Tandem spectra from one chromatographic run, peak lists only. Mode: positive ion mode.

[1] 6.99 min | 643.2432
++++ (> 70 %): [583.2175	643.2476]
+++ (30–70 %): [555.2236]
++ (10–30 %): [441.1903	496.1706]
+ (≤ 10 %): [191.9877	230.9795	339.8765	467.1724	468.1783	469.1844	556.1967	583.1298	615.2440]

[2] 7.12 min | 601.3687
++++ (> 70 %): [601.3710]
+++ (30–70 %): [317.2089]
++ (10–30 %): [373.2344]
+ (≤ 10 %): [132.9493	195.9615	310.2582]

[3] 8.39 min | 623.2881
++++ (> 70 %): [623.2886]
++ (10–30 %): [271.0593	563.2604]
+ (≤ 10 %): [97.9438	181.8534	526.1663]

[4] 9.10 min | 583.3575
++++ (> 70 %): [583.3587]
++ (10–30 %): [249.1101	305.1348]
+ (≤ 10 %): [79.0549	81.0338	81.0704	93.0702	95.0857	105.0704	107.0857	119.0857	199.1174	285.1718	335.2580	470.4802	478.3704	531.1080]

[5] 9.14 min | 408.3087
++++ (> 70 %): [81.0191	250.1778]
+++ (30–70 %): [94.0267]
++ (10–30 %): [108.0419	136.0735	150.0889	164.1044	178.1200	206.1509	221.1752	266.1717]
+ (≤ 10 %): [122.0576	192.1360	209.1976	248.1592	310.2791]

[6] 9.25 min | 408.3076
++++ (> 70 %): [81.0190	250.1774]
+++ (30–70 %): [94.0269]
++ (10–30 %): [122.0577	136.0736	150.0892	164.1053	178.1203	192.1360	206.1516	221.1750	266.1728]
+ (≤ 10 %): [95.0339	108.0424	160.1491	243.2935	248.1626	309.7809	340.1478]

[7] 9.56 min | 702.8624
++++ (> 70 %): [226.9512]
+++ (30–70 %): [90.9771	158.9640]
++ (10–30 %): [362.9257]
+ (≤ 10 %): [284.7492	294.9395	310.2620	430.9119	473.4962	529.9048]

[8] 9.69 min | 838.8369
++++ (> 70 %): [226.9511]
+++ (30–70 %): [90.9770	158.9639]
++ (10–30 %): [362.9253	430.9128]
+ (≤ 10 %): [85.0093	98.0130	127.1406	153.1918]

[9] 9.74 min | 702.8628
++++ (> 70 %): [226.9513]
+++ (30–70 %): [90.9771	158.9640]
++ (10–30 %): [362.9259]
+ (≤ 10 %): [294.9373	430.9124]

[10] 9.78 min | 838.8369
++++ (> 70 %): [226.9513]
+++ (30–70 %): [90.9771	158.9639]
++ (10–30 %): [362.9261]
+ (≤ 10 %): [109.8729	197.1438	294.9393	386.0306	430.9134	538.5614	568.1786	723.7679]

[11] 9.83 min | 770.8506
++++ (> 70 %): [226.9512]
+++ (30–70 %): [90.9771	158.9639]
++ (10–30 %): [362.9253]
+ (≤ 10 %): [82.9708	93.9044	112.9370	294.9398	403.9312	430.9124	437.2671	443.1910	549.3796]

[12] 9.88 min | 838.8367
++++ (> 70 %): [226.9512]
+++ (30–70 %): [90.9771	158.9640]
++ (10–30 %): [362.9268	430.9132]
+ (≤ 10 %): [82.8755	231.9644	294.9384	595.6143	638.9608]

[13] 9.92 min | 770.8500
++++ (> 70 %): [226.9512]
+++ (30–70 %): [90.9771	158.9639]
++ (10–30 %): [362.9261]
+ (≤ 10 %): [129.0704	149.8277	294.9387	430.9126	684.3842]

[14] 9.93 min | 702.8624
++++ (> 70 %): [226.9513]
+++ (30–70 %): [90.9771	158.9640]
++ (10–30 %): [362.9264]
+ (≤ 10 %): [294.9385	430.9140]

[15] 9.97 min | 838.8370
++++ (> 70 %): [226.9511]
+++ (30–70 %): [90.9771	158.9639]
++ (10–30 %): [362.9260	430.9108]
+ (≤ 10 %): [77.9900	128.8822	132.8395	174.8228	290.3007	294.9388	362.3218	675.8574	775.8228	831.7942]

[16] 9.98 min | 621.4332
++++ (> 70 %): [621.4335]
+++ (30–70 %): [283.1514]
+ (≤ 10 %): [157.8909	310.2192	339.1787	561.2480]

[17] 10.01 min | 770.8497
++++ (> 70 %): [226.9513]
+++ (30–70 %): [90.9771	158.9639]
++ (10–30 %): [362.9263]
+ (≤ 10 %): [80.9391	97.1162	102.9850	294.9392	310.1779	310.2096	430.9134	600.7587]

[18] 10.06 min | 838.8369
++++ (> 70 %): [226.9513]
+++ (30–70 %): [90.9771	158.9640]
++ (10–30 %): [362.9258	430.9143]
+ (≤ 10 %): [94.0245	116.0817	222.2171	294.9388	319.3679	346.3072]

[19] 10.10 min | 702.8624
++++ (> 70 %): [226.9513]
+++ (30–70 %): [90.9771	158.9640]
++ (10–30 %): [362.9258]
+ (≤ 10 %): [294.9401	430.9132	507.7057	523.1378]

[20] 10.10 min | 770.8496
++++ (> 70 %): [226.9513]
+++ (30–70 %): [90.9771	158.9640]
++ (10–30 %): [362.9263]
+ (≤ 10 %): [103.0053	112.8760	127.9101	430.9130	468.1094	593.7147	668.8793	688.6027]

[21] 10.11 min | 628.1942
++++ (> 70 %): [355.0694]
+++ (30–70 %): [91.0578	223.0634	225.0427	285.0093	299.0611]
++ (10–30 %): [268.9780	281.0508	359.0280	371.1006]
+ (≤ 10 %): [75.0268	93.0372	114.0735	149.0447	167.0553	221.0847	227.0224	229.0016	266.9993	283.0308	297.0820	303.0201	324.9859	341.0177	342.9956	373.0796	429.0883	445.1209]

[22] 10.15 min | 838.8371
++++ (> 70 %): [226.9513]
+++ (30–70 %): [90.9771	158.9640]
++ (10–30 %): [362.9259	430.9150]
+ (≤ 10 %): [110.8918	173.9010	180.0134	294.9393	309.7228	523.2604	763.3699]

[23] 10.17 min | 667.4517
++++ (> 70 %): [667.4548]
++ (10–30 %): [333.2023	389.2289]
+ (≤ 10 %): [139.9870	226.9524	352.9547	391.1790	516.3458]

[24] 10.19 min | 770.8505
++++ (> 70 %): [226.9513]
+++ (30–70 %): [90.9771	158.9641]
++ (10–30 %): [362.9260]
+ (≤ 10 %): [294.9406	430.9117	501.9934]

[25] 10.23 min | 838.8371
++++ (> 70 %): [226.9512]
+++ (30–70 %): [90.9771	158.9639]
++ (10–30 %): [362.9256	430.9137]
+ (≤ 10 %): [109.1057	129.9819	169.9612	188.9929	294.9390	402.8392]

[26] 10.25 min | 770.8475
++++ (> 70 %): [226.9514]
+++ (30–70 %): [90.9771	158.9640]
++ (10–30 %): [362.9268]
+ (≤ 10 %): [131.8430	294.9385	370.7037	430.9124	453.9012	548.7241]

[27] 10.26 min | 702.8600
++++ (> 70 %): [226.9513]
+++ (30–70 %): [90.9771	158.9639]
++ (10–30 %): [362.9255]
+ (≤ 10 %): [294.9392	430.9130	484.2412]

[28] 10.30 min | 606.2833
++++ (> 70 %): [606.2822]
+++ (30–70 %): [459.2165	547.2708]
++ (10–30 %): [519.2367	574.2540]
+ (≤ 10 %): [125.1497	142.0143	433.2383	460.2244	461.2365	473.2296	487.2545	505.2608	546.2595	591.2579]

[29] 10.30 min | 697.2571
++++ (> 70 %): [629.2728]
++ (10–30 %): [619.2281	651.2557]
+ (≤ 10 %): [91.9466	125.0866	368.1882	606.6010	636.1150]

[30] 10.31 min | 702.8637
++++ (> 70 %): [226.9511]
+++ (30–70 %): [90.9771	158.9639]
++ (10–30 %): [362.9254]
+ (≤ 10 %): [294.9383	430.9130]

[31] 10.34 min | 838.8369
++++ (> 70 %): [226.9512]
+++ (30–70 %): [90.9771	158.9639]
++ (10–30 %): [362.9266	430.9130]
+ (≤ 10 %): [294.9392	413.2443	613.8644]

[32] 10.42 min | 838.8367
++++ (> 70 %): [226.9512]
+++ (30–70 %): [90.9770	158.9638]
++ (10–30 %): [362.9260	430.9125]
+ (≤ 10 %): [170.8400	226.9285	244.1718	294.8345	294.9388	335.2165	346.1213	468.8153	504.4073	515.2158	617.9019	807.2291]

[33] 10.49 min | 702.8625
++++ (> 70 %): [226.9512]
+++ (30–70 %): [90.9770	158.9639]
++ (10–30 %): [362.9254]
+ (≤ 10 %): [294.9388	310.1940	430.9141]

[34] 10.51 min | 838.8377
++++ (> 70 %): [226.9513]
+++ (30–70 %): [90.9771	158.9639]
++ (10–30 %): [362.9251	430.9139]
+ (≤ 10 %): [135.9470	176.8934	278.8001	294.9388	310.2090	339.1504	457.3500	787.7095]

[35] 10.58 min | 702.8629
++++ (> 70 %): [226.9513]
+++ (30–70 %): [90.9771	158.9640]
++ (10–30 %): [362.9258]
+ (≤ 10 %): [294.9390	390.0262	430.9126]

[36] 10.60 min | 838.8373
++++ (> 70 %): [226.9512]
+++ (30–70 %): [90.9771	158.9640]
++ (10–30 %): [362.9261	430.9151]
+ (≤ 10 %): [124.0592	228.9046	294.9400	333.6567	346.2807	590.1768	612.2650]

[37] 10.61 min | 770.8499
++++ (> 70 %): [226.9512]
+++ (30–70 %): [90.9771	158.9639]
++ (10–30 %): [362.9268]
+ (≤ 10 %): [103.0614	121.0816	294.9401	314.3841	318.7514	430.9124	451.4855	560.6014	631.0635]

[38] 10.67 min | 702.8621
++++ (> 70 %): [226.9512]
+++ (30–70 %): [90.9771	158.9640]
++ (10–30 %): [362.9254]
+ (≤ 10 %): [260.9879	294.9391	364.9338	430.9117	507.3901]

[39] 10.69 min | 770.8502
++++ (> 70 %): [226.9512]
+++ (30–70 %): [90.9771	158.9639]
++ (10–30 %): [362.9257]
+ (≤ 10 %): [193.8780	225.0236	237.7281	294.9394	318.1756	379.3960	430.9143	433.2659]

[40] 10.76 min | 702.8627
++++ (> 70 %): [226.9512]
+++ (30–70 %): [90.9771	158.9639]
++ (10–30 %): [362.9259]
+ (≤ 10 %): [221.7735	267.1239	294.9388	430.9154	453.8771	592.0142]

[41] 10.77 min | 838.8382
++++ (> 70 %): [226.9513]
+++ (30–70 %): [90.9771	158.9640]
++ (10–30 %): [362.9268]
+ (≤ 10 %): [86.0544	237.0538	331.9530	388.1747	430.9133	732.3809]

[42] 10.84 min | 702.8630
++++ (> 70 %): [226.9513]
+++ (30–70 %): [90.9771	158.9640]
++ (10–30 %): [362.9262]
+ (≤ 10 %): [166.0608	200.0153	274.8582	294.9405	310.1935	430.9144]

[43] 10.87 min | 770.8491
++++ (> 70 %): [226.9514]
+++ (30–70 %): [90.9771	158.9639]
++ (10–30 %): [362.9258]
+ (≤ 10 %): [176.9110	203.1997	204.2480	294.9382	375.9418	430.9124	495.8117]

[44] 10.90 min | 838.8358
++++ (> 70 %): [226.9511]
+++ (30–70 %): [90.9771	158.9640]
++ (10–30 %): [362.9276]
+ (≤ 10 %): [142.8910	190.9741	203.8063	224.1008	304.9181	310.1945	430.9143	512.0126]

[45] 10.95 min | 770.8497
++++ (> 70 %): [226.9513]
+++ (30–70 %): [90.9771	158.9641]
++ (10–30 %): [362.9260]
+ (≤ 10 %): [226.9716	430.9128	589.2798]

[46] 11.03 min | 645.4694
++++ (> 70 %): [645.4694]
++ (10–30 %): [87.9779	220.9525	335.2195]
+ (≤ 10 %): [136.8924	146.8889	152.9680	158.1715	333.2040	364.0309]

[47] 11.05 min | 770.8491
++++ (> 70 %): [226.9515]
+++ (30–70 %): [90.9771	158.9640]
++ (10–30 %): [362.9260]
+ (≤ 10 %): [91.9465	142.9166	590.9262	725.1022]

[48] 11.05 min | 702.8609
++++ (> 70 %): [226.9512]
+++ (30–70 %): [90.9771	158.9639]
++ (10–30 %): [362.9250]
+ (≤ 10 %): [92.0704	169.8894	294.9396	430.9136	503.9749]

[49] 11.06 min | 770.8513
++++ (> 70 %): [226.9514]
+++ (30–70 %): [90.9771	158.9640]
+ (≤ 10 %): [75.0085	226.9724	362.9269	397.7351	430.9166	550.3510]

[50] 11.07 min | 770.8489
++++ (> 70 %): [226.9512]
+++ (30–70 %): [90.9771	158.9640]
++ (10–30 %): [362.9250]
+ (≤ 10 %): [89.9027	94.1297	105.8460	310.2009	430.9100	755.2793]

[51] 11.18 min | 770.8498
++++ (> 70 %): [226.9512]
+++ (30–70 %): [90.9771	158.9638]
++ (10–30 %): [362.9264]
+ (≤ 10 %): [185.1129	294.9374	310.1946	430.9120	532.7667	624.1861	681.4915]

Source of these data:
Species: Stachytarpheta cayennensis
MS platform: Q Exactive
Extract: methanol-water (4:1)
Latitude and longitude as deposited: 21.64 N, 158.06 W
Material: plant
Method: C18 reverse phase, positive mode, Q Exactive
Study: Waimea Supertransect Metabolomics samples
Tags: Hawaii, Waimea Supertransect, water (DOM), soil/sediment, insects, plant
